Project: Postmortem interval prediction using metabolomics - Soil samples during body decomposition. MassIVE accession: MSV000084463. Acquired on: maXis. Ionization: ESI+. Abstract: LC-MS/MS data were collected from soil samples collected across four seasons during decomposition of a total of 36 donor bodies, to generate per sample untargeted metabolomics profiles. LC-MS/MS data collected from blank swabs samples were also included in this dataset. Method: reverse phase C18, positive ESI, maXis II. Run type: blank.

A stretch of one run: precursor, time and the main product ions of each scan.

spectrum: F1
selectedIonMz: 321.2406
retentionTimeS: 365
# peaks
137.064 [0.192]; 152.065 [0.266]; 161.012 [0.189]; 165.085 [0.168]; 206.166 [0.231]; 217.186 [0.129];
219.173 [0.140]; 221.124 [0.171]; 241.162 [0.091]; 245.176 [0.119]; 303.237 [0.154]; 310.122 [0.175];
319.221 [0.374]; 321.243 [1.000]

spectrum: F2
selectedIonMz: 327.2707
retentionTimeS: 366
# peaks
93.073 [0.184]; 95.020 [0.267]; 112.106 [0.209]; 175.106 [0.141]; 282.262 [0.175]; 285.259 [0.169];
285.277 [0.166]; 291.227 [0.196]; 296.290 [0.147]; 303.280 [0.316]; 309.138 [0.147]; 310.313 [0.175];
311.168 [0.160]; 327.269 [1.000]

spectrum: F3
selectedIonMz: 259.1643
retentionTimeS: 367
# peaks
149.048 [0.195]; 154.977 [0.114]; 157.093 [0.201]; 167.037 [0.131]; 167.058 [0.149]; 167.075 [0.169];
185.115 [0.184]; 195.098 [0.047]; 235.161 [0.172]; 243.131 [0.125]; 259.163 [1.000]

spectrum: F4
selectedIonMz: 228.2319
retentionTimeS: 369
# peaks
85.096 [0.278]; 97.099 [0.663]; 113.123 [0.249]; 123.081 [0.071]; 137.136 [0.095]; 149.062 [1.000];
187.166 [0.272]; 209.158 [0.231]; 213.089 [0.254]; 228.232 [0.757]

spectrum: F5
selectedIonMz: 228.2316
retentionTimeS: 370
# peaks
85.103 [0.710]; 88.079 [0.791]; 99.077 [0.558]; 111.115 [0.802]; 113.094 [0.523]; 113.134 [0.535];
125.130 [0.616]; 139.105 [1.000]; 158.183 [0.582]; 185.105 [0.442]; 191.191 [0.640]; 209.139 [0.454];
210.159 [0.454]; 228.230 [0.733]

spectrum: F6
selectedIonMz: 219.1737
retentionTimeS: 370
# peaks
135.081 [0.099]; 151.030 [0.117]; 177.082 [0.049]; 203.132 [0.088]; 219.175 [1.000]

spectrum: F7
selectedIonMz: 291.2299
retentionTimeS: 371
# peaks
101.060 [0.034]; 112.025 [0.039]; 138.006 [0.036]; 141.015 [0.031]; 150.056 [0.031]; 153.012 [0.034];
173.009 [0.034]; 222.092 [0.032]; 223.115 [0.033]; 224.114 [0.056]; 240.099 [0.052]; 273.207 [0.034];
274.201 [0.037]; 291.231 [1.000]

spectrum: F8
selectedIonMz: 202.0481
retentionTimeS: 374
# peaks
87.034 [0.082]; 117.094 [0.041]; 119.078 [0.055]; 174.047 [0.049]; 202.052 [1.000]

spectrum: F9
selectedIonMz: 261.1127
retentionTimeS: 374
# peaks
184.097 [0.081]; 261.113 [1.000]

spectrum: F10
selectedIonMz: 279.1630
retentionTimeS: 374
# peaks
109.105 [0.049]; 149.025 [1.000]; 150.018 [0.132]; 151.036 [0.074]; 165.082 [0.053]; 165.128 [0.043];
179.183 [0.052]; 191.143 [0.056]; 205.002 [0.044]; 205.086 [0.085]; 217.161 [0.051]; 235.173 [0.058];
277.167 [0.057]; 277.185 [0.046]

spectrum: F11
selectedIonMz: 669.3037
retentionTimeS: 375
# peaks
245.080 [0.033]; 279.173 [0.037]; 301.152 [0.037]; 337.023 [0.042]; 337.104 [1.000]; 338.061 [0.048];
338.110 [0.217]; 338.231 [0.032]; 339.114 [0.036]; 355.124 [0.056]; 355.146 [0.050]; 355.189 [0.589];
356.194 [0.121]; 643.562 [0.035]

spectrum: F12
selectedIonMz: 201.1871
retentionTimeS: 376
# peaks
89.061 [0.406]; 103.069 [0.232]; 117.091 [0.286]; 125.058 [0.197]; 125.102 [0.205]; 159.133 [0.197];
161.079 [0.154]; 182.969 [0.131]; 183.083 [0.151]; 201.188 [1.000]

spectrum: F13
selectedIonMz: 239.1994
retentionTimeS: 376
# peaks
95.080 [0.110]; 97.098 [0.129]; 127.076 [0.093]; 139.115 [0.089]; 157.096 [0.093]; 179.141 [0.131];
221.136 [0.066]; 221.163 [0.125]; 221.196 [0.161]; 239.201 [1.000]

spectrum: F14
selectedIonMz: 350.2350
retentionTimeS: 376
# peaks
85.081 [0.355]; 99.044 [1.000]; 164.065 [0.291]; 171.026 [0.359]; 195.128 [0.295]; 231.239 [0.359];
235.126 [0.192]; 235.168 [0.363]; 236.181 [0.184]; 259.188 [0.192]; 278.226 [0.256]; 283.168 [0.214];
307.201 [0.179]; 348.230 [0.197]

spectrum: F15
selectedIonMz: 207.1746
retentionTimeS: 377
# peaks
151.113 [0.736]; 190.129 [0.085]; 191.134 [0.101]; 207.178 [1.000]

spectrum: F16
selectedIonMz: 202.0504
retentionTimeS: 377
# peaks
95.088 [0.141]; 103.078 [0.228]; 147.118 [0.123]; 162.100 [0.129]; 183.174 [0.200]; 202.048 [1.000]

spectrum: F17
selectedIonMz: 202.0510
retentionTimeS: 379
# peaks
107.016 [0.092]; 133.905 [0.023]; 161.074 [0.104]; 202.049 [1.000]

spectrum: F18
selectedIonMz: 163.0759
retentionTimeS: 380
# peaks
105.031 [0.285]; 118.042 [0.114]; 163.080 [1.000]

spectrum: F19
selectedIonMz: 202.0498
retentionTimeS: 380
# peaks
103.067 [0.108]; 105.070 [0.108]; 137.972 [0.080]; 182.021 [0.030]; 202.051 [1.000]

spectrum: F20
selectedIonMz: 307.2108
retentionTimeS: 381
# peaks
121.015 [0.086]; 157.086 [0.113]; 171.008 [0.092]; 206.076 [0.141]; 223.107 [0.076]; 223.127 [0.176];
235.131 [0.076]; 239.110 [0.082]; 245.070 [0.107]; 265.180 [0.180]; 266.170 [0.115]; 290.179 [0.105];
305.236 [0.082]; 307.211 [1.000]

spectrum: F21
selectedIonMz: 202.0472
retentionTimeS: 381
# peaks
104.069 [0.120]; 125.103 [0.101]; 161.046 [0.098]; 171.965 [0.098]; 202.051 [1.000]

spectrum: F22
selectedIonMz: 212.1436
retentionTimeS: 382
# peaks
95.082 [0.041]; 105.026 [0.031]; 106.007 [0.037]; 111.083 [0.043]; 125.979 [0.023]; 149.062 [0.146];
153.080 [0.033]; 165.085 [0.023]; 170.070 [0.055]; 170.102 [0.048]; 172.105 [0.033]; 193.152 [0.023];
196.096 [0.028]; 212.144 [1.000]

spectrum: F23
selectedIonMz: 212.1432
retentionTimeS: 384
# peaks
91.055 [0.099]; 95.084 [0.148]; 98.074 [0.033]; 105.027 [0.074]; 111.120 [0.078]; 149.062 [0.115];
165.133 [0.082]; 166.212 [0.033]; 169.133 [0.109]; 177.169 [0.084]; 189.170 [0.125]; 195.071 [0.093];
212.147 [1.000]

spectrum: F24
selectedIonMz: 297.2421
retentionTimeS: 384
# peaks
95.088 [0.304]; 111.078 [0.265]; 131.089 [0.235]; 133.106 [0.283]; 136.110 [0.244]; 141.093 [0.317];
153.089 [0.230]; 183.135 [0.900]; 239.234 [0.543]; 257.149 [0.617]; 263.238 [0.226]; 275.219 [0.304];
279.223 [1.000]; 295.192 [1.000]

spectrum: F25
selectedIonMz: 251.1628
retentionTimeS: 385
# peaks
149.103 [0.118]; 163.104 [0.095]; 169.162 [0.146]; 191.184 [0.118]; 193.199 [0.047]; 195.109 [0.108];
196.092 [0.233]; 213.169 [0.118]; 217.140 [0.110]; 225.214 [0.281]; 233.154 [0.634]; 234.149 [0.218];
236.148 [0.110]; 251.167 [1.000]

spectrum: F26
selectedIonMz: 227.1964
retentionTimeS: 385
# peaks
85.103 [0.759]; 132.101 [0.698]; 169.036 [0.638]; 171.141 [0.578]; 209.191 [0.542]; 221.151 [1.000]

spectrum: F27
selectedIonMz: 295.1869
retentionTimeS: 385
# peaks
109.100 [0.072]; 132.095 [0.074]; 133.101 [0.064]; 177.161 [0.073]; 217.202 [0.073]; 221.122 [0.076];
221.177 [0.092]; 239.187 [0.085]; 277.222 [0.083]; 278.214 [0.083]; 279.227 [0.372]; 293.180 [0.077];
293.204 [0.066]; 295.191 [1.000]

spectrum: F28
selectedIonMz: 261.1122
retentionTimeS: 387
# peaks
105.075 [0.168]; 107.091 [0.189]; 151.134 [0.163]; 205.192 [0.129]; 227.163 [0.098]; 228.952 [0.155];
238.169 [0.072]; 245.086 [0.111]; 245.165 [0.085]; 261.116 [1.000]

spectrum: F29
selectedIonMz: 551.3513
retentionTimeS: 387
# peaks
173.047 [0.105]; 271.004 [0.139]; 277.163 [0.122]; 329.293 [0.105]; 337.079 [0.109]; 337.111 [0.297];
353.290 [0.112]; 367.250 [0.116]; 432.107 [0.105]; 454.894 [0.133]; 503.207 [0.149]; 538.694 [0.147];
548.486 [0.114]; 551.359 [1.000]

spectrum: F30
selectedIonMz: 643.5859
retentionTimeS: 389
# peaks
153.006 [0.372]; 171.015 [0.480]; 329.199 [0.224]; 335.197 [0.247]; 337.101 [0.708]; 343.217 [0.154];
365.058 [0.156]; 367.264 [0.150]; 368.414 [0.144]; 391.303 [0.457]; 392.294 [0.186]; 407.274 [0.205];
601.501 [0.167]; 643.586 [1.000]

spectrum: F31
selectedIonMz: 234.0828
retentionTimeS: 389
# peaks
109.094 [0.192]; 215.120 [0.338]; 217.099 [0.331]; 226.092 [0.085]; 234.081 [1.000]

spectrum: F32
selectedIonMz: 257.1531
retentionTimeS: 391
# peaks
107.041 [1.000]; 113.957 [0.327]; 156.105 [0.366]; 163.112 [0.457]; 164.114 [0.399]; 202.073 [0.196];
202.093 [0.170]; 235.159 [0.399]; 239.127 [0.235]; 239.162 [0.385]; 240.185 [0.314]

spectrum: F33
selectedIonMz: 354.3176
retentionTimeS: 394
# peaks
99.066 [0.055]; 113.069 [0.025]; 117.075 [0.049]; 131.091 [0.081]; 147.082 [0.056]; 313.251 [0.051];
313.291 [0.215]; 314.291 [0.029]; 331.302 [0.972]; 332.303 [0.267]; 333.304 [0.062]; 349.304 [0.065];
350.310 [0.025]; 354.317 [1.000]

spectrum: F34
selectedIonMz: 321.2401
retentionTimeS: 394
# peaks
97.005 [0.135]; 103.077 [0.066]; 147.084 [0.065]; 162.058 [0.133]; 178.171 [0.084]; 265.151 [0.070];
275.197 [0.034]; 281.151 [0.088]; 283.247 [0.093]; 319.169 [0.117]; 319.209 [0.219]; 319.243 [0.083];
321.244 [1.000]

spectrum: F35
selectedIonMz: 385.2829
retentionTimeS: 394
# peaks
98.016 [0.076]; 152.066 [0.084]; 165.091 [0.070]; 221.070 [0.071]; 228.121 [0.114]; 269.145 [0.102];
269.170 [0.089]; 309.999 [0.068]; 311.187 [0.095]; 329.180 [0.084]; 345.231 [0.074]; 369.204 [0.076];
383.338 [0.065]; 385.286 [1.000]

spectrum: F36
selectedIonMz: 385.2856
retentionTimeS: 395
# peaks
85.092 [0.167]; 97.079 [0.149]; 121.045 [0.151]; 132.108 [0.156]; 143.017 [0.164]; 148.046 [0.207];
187.143 [0.149]; 228.081 [0.156]; 269.098 [0.183]; 281.154 [0.204]; 297.150 [0.207]; 311.207 [0.191];
326.244 [0.170]; 385.288 [1.000]

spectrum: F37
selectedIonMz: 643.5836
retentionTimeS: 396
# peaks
121.013 [0.141]; 137.004 [0.113]; 153.002 [0.281]; 163.145 [0.124]; 171.015 [0.857]; 172.016 [0.225];
337.076 [0.101]; 337.109 [0.200]; 365.142 [0.155]; 369.263 [0.173]; 391.300 [1.000]; 392.295 [0.221];
407.301 [0.105]; 601.475 [0.108]

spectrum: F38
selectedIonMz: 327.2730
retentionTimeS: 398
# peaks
77.008 [0.055]; 97.103 [0.095]; 163.114 [0.055]; 173.083 [0.050]; 227.197 [0.065]; 239.100 [0.059];
259.181 [0.052]; 269.250 [0.059]; 286.252 [0.052]; 303.279 [0.071]; 307.204 [0.093]; 309.266 [0.051];
310.301 [0.066]; 327.269 [1.000]

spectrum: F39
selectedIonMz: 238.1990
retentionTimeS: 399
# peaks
91.055 [0.052]; 115.093 [0.065]; 117.079 [0.058]; 125.129 [0.065]; 133.100 [0.276]; 134.074 [0.062];
151.119 [0.107]; 163.064 [0.097]; 196.176 [0.047]; 215.183 [1.000]; 216.186 [0.133]; 217.182 [0.059];
221.228 [0.052]; 238.198 [0.803]

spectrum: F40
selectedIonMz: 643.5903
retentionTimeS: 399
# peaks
121.013 [0.104]; 137.014 [0.097]; 153.011 [0.065]; 171.015 [0.452]; 172.026 [0.093]; 173.008 [0.069];
337.098 [0.116]; 365.119 [0.080]; 366.124 [0.061]; 389.276 [0.075]; 391.312 [0.582]; 392.292 [0.161];
392.319 [0.074]; 643.593 [1.000]

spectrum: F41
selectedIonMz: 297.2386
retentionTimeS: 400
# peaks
95.045 [0.052]; 107.084 [0.053]; 111.084 [0.062]; 123.083 [0.047]; 125.143 [0.048]; 155.129 [0.061];
183.148 [0.054]; 209.157 [0.056]; 263.241 [0.056]; 266.985 [0.050]; 279.269 [0.047]; 295.220 [0.054];
295.278 [0.056]; 297.234 [1.000]

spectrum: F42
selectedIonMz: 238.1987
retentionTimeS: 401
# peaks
111.109 [0.107]; 115.088 [0.084]; 116.092 [0.080]; 117.094 [0.086]; 133.103 [0.319]; 145.102 [0.087];
151.119 [0.080]; 183.135 [0.086]; 197.180 [0.084]; 215.142 [0.099]; 215.183 [1.000]; 216.187 [0.193];
221.148 [0.090]; 238.199 [0.755]

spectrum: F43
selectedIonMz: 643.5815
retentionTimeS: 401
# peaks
137.007 [0.107]; 153.008 [0.197]; 154.003 [0.082]; 171.011 [0.268]; 309.196 [0.142]; 310.221 [0.084];
337.103 [0.104]; 367.245 [0.090]; 391.250 [0.093]; 391.304 [0.464]; 392.307 [0.185]; 393.302 [0.141];
408.310 [0.103]; 643.585 [1.000]

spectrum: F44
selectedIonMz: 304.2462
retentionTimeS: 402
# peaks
111.051 [0.199]; 111.114 [0.351]; 121.016 [0.260]; 160.186 [0.100]; 171.144 [0.264]; 185.173 [0.147];
199.106 [0.312]; 199.172 [1.000]; 223.107 [0.190]; 263.182 [0.225]; 264.229 [0.156]; 285.196 [0.143];
287.246 [0.264]; 289.279 [0.121]

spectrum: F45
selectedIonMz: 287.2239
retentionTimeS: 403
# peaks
95.082 [0.194]; 99.026 [0.237]; 111.119 [0.659]; 137.005 [0.318]; 155.020 [0.502]; 171.016 [0.811];
199.155 [0.422]; 209.156 [0.194]; 221.099 [0.242]; 223.117 [0.237]; 239.106 [1.000]; 255.192 [0.308];
267.233 [0.318]; 267.270 [0.242]

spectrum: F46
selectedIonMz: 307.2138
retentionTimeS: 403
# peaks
107.060 [0.080]; 121.006 [0.102]; 137.009 [0.076]; 151.108 [0.100]; 153.001 [0.149]; 171.011 [0.354];
192.131 [0.101]; 223.121 [0.206]; 239.112 [0.088]; 240.091 [0.079]; 289.196 [0.092]; 305.145 [0.074];
305.247 [0.079]; 307.214 [1.000]

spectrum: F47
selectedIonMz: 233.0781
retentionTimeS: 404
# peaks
127.084 [0.125]; 175.124 [0.118]; 233.080 [1.000]

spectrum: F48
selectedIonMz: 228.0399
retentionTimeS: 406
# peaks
151.147 [0.411]; 209.152 [0.911]; 209.189 [1.000]; 213.199 [0.196]

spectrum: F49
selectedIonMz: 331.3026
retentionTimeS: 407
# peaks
147.064 [0.089]; 149.058 [1.000]; 150.061 [0.130]; 154.986 [0.088]; 165.129 [0.092]; 171.011 [0.169];
223.113 [0.130]; 239.112 [0.165]; 307.210 [0.328]; 308.215 [0.150]; 309.183 [0.096]; 329.166 [0.082];
329.240 [0.101]; 331.307 [0.381]

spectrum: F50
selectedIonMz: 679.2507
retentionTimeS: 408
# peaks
337.107 [0.618]; 338.110 [0.091]; 365.136 [1.000]; 366.139 [0.174]; 366.193 [0.028]; 367.146 [0.051];
367.258 [0.028]; 368.154 [0.023]

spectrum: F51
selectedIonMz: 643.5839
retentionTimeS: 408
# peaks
121.015 [0.101]; 137.009 [0.110]; 139.025 [0.090]; 153.002 [0.189]; 171.013 [0.476]; 173.014 [0.149];
175.061 [0.094]; 327.267 [0.067]; 337.101 [0.146]; 365.131 [0.120]; 391.302 [0.437]; 392.303 [0.178];
407.312 [0.068]; 643.587 [1.000]

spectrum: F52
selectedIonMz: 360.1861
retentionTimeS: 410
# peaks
98.103 [0.124]; 105.036 [0.078]; 163.076 [1.000]; 164.075 [0.187]; 187.095 [0.074]; 223.095 [0.124];
229.192 [0.099]; 298.270 [0.072]; 319.054 [0.088]; 323.226 [0.101]; 327.272 [0.071]; 343.152 [0.090];
358.184 [0.129]; 358.367 [0.216]

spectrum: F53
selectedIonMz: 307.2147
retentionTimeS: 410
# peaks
121.016 [0.059]; 155.149 [0.043]; 171.019 [0.102]; 172.012 [0.042]; 221.110 [0.042]; 223.078 [0.045];
223.122 [0.098]; 239.118 [0.056]; 240.120 [0.104]; 241.103 [0.053]; 290.221 [0.044]; 305.249 [0.065];
305.285 [0.042]; 307.213 [1.000]

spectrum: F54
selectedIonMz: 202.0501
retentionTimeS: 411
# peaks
154.020 [0.044]; 202.049 [1.000]

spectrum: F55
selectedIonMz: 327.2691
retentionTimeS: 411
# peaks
125.100 [0.114]; 173.017 [0.145]; 240.116 [0.140]; 252.285 [0.148]; 286.286 [0.182]; 287.174 [0.125];
289.249 [0.179]; 303.262 [0.490]; 304.277 [0.120]; 307.189 [0.177]; 308.182 [0.157]; 308.230 [0.103];
311.243 [0.137]; 327.272 [1.000]

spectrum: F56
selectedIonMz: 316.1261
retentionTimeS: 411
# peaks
94.996 [0.030]; 101.062 [0.029]; 105.034 [0.157]; 118.042 [0.038]; 129.055 [0.070]; 137.127 [0.032];
142.123 [0.031]; 149.062 [1.000]; 150.066 [0.129]; 192.143 [0.040]; 228.014 [0.023]; 269.276 [0.039];
281.111 [0.032]; 314.278 [0.029]

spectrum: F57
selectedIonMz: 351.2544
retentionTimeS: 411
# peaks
121.059 [0.110]; 131.089 [0.097]; 149.091 [0.108]; 165.139 [0.095]; 230.120 [0.091]; 233.146 [0.103];
235.157 [0.183]; 239.103 [0.106]; 313.289 [0.172]; 331.306 [1.000]; 333.306 [0.104]; 334.256 [0.090];
336.307 [0.162]; 349.223 [0.164]

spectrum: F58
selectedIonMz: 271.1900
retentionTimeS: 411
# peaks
115.077 [0.151]; 177.097 [0.174]; 204.132 [0.067]; 221.111 [0.164]; 233.226 [0.177]; 237.146 [0.144];
255.267 [0.124]; 271.190 [1.000]

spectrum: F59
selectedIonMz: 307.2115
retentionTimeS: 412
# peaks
156.021 [0.054]; 157.001 [0.083]; 163.046 [0.061]; 167.064 [0.063]; 171.010 [0.062]; 193.197 [0.059];
223.097 [0.068]; 223.118 [0.091]; 230.045 [0.067]; 239.116 [0.102]; 305.105 [0.084]; 305.200 [0.056];
305.252 [0.200]; 307.214 [1.000]

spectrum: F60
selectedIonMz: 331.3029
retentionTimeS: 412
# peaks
147.067 [0.150]; 149.017 [0.136]; 149.060 [1.000]; 150.064 [0.105]; 171.014 [0.110]; 172.012 [0.107];
239.087 [0.099]; 239.117 [0.127]; 240.276 [0.104]; 307.211 [0.637]; 308.217 [0.332]; 315.124 [0.201];
329.192 [0.328]; 331.303 [0.286]
